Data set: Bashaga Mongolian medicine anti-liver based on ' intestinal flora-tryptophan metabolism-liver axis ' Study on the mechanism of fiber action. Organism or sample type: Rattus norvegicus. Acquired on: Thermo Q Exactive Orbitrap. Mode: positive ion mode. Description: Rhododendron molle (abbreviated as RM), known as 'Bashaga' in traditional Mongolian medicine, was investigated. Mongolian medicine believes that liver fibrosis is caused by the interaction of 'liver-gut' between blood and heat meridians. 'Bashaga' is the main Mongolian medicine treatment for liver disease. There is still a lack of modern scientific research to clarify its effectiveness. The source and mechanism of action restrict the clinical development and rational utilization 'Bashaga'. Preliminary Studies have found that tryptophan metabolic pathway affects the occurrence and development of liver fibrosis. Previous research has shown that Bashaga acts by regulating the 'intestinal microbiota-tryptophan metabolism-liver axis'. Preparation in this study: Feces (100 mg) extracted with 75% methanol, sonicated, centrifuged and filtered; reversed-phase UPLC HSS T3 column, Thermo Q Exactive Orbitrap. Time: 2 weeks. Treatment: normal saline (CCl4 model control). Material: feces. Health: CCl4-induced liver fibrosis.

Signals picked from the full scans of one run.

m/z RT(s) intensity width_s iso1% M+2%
201.164 430 1.3e6 9 - -
427.357 430 1.2e6 11 43 -
403.336 430 1.1e6 6 - -
203.180 430 9.9e5 11 - -
195.175 430 9.7e5 9 - -
245.190 430 9.0e5 9 - -
175.148 430 8.3e5 11 - -
215.180 430 7.4e5 9 - -
233.190 430 7.4e5 15 - -
135.117 430 6.9e5 11 - -
205.159 430 6.2e5 11 - -
161.133 430 6.2e5 13 - -
498.395 430 6.1e5 9 - -
411.363 430 6.0e5 11 38 -
177.164 430 5.9e5 11 - -
485.249 430 5.9e5 11 - -
480.384 430 5.8e5 9 - -
193.159 430 5.8e5 11 - -
475.379 430 5.4e5 6 - -
326.378 430 5.4e5 9 - -
291.232 430 5.3e5 9 - -
133.101 430 5.3e5 11 - -
501.303 430 4.9e5 6 - -
231.174 430 4.7e5 13 - -
249.185 430 4.7e5 13 - -
159.117 430 4.7e5 11 - -
147.117 430 4.7e5 11 - -
217.195 430 4.4e5 15 - -
287.201 430 4.4e5 13 - -
219.211 430 4.3e5 6 - -
145.101 430 4.3e5 11 - -
173.133 430 4.0e5 11 - -
119.086 430 3.7e5 11 - -
221.190 430 3.7e5 9 - -
247.206 430 3.7e5 6 - -
273.221 430 3.5e5 6 - -
187.148 430 3.5e5 9 - -
163.148 430 3.5e5 11 - -
191.180 430 3.1e5 15 - -
107.086 430 3.0e5 11 - -
121.102 430 3.0e5 9 - -
131.086 430 2.8e5 13 - -
345.279 430 2.7e5 9 - -
327.268 430 2.7e5 6 - -
289.216 430 2.6e5 6 - -
217.159 430 2.6e5 11 - -
497.361 430 2.6e5 6 - -
307.227 430 2.4e5 13 - -
485.325 430 2.0e5 6 - -
139.112 430 2.0e5 11 - -
271.206 430 1.9e5 9 - -
303.232 430 1.9e5 15 - -
235.206 430 1.9e5 15 - -
301.216 430 1.9e5 13 - -
123.117 430 1.8e5 17 - -
223.169 430 1.6e5 33 - -
137.133 430 1.5e5 11 - -
371.241 430 1.4e5 17 - -
165.128 430 1.3e5 15 - -
351.253 432 1.6e6 9 22 -
644.422 432 1.5e6 11 33 -
275.123 432 1.4e6 7 - -
255.232 432 9.1e5 9 - -
326.692 432 8.9e5 9 - -
267.137 432 7.1e5 13 - -
313.253 432 4.6e5 9 - -
109.102 432 4.1e5 11 - -
237.185 432 3.4e5 15 - -
165.091 432 2.9e5 11 - -
331.207 432 2.8e5 70 54 -
317.248 432 2.7e5 9 - -
299.237 432 2.6e5 9 - -
890.495 432 2.6e5 17 54 -
151.112 432 2.4e5 11 - -
326.195 432 2.3e5 11 - -
347.221 432 2.2e5 15 - -
197.001 432 2.0e5 15 - -
179.986 432 1.8e5 13 - -
285.221 432 1.8e5 11 - -
191.143 432 1.8e5 9 - -
255.211 432 1.7e5 13 - -
257.190 432 1.6e5 9 - -
277.216 434 9.9e5 13 20 -
683.507 434 6.2e5 11 47 -
333.204 434 6.2e5 9 - -
311.221 434 2.3e5 35 - -
601.311 434 1.6e5 17 - -
498.257 434 1.5e5 11 - -
746.489 438 2.0e5 19 - -
291.196 438 1.8e5 15 - -
325.237 438 1.4e5 19 - -
658.401 441 2.0e6 11 35 -
518.322 441 1.2e6 6 29 -
237.221 441 9.3e5 9 19 -
200.228 441 4.7e5 65 - -
663.356 441 3.8e5 9 - -
385.346 441 3.4e5 9 - -
275.201 441 2.9e5 20 - -
417.337 441 2.8e5 11 - -
310.238 441 2.7e5 24 - -
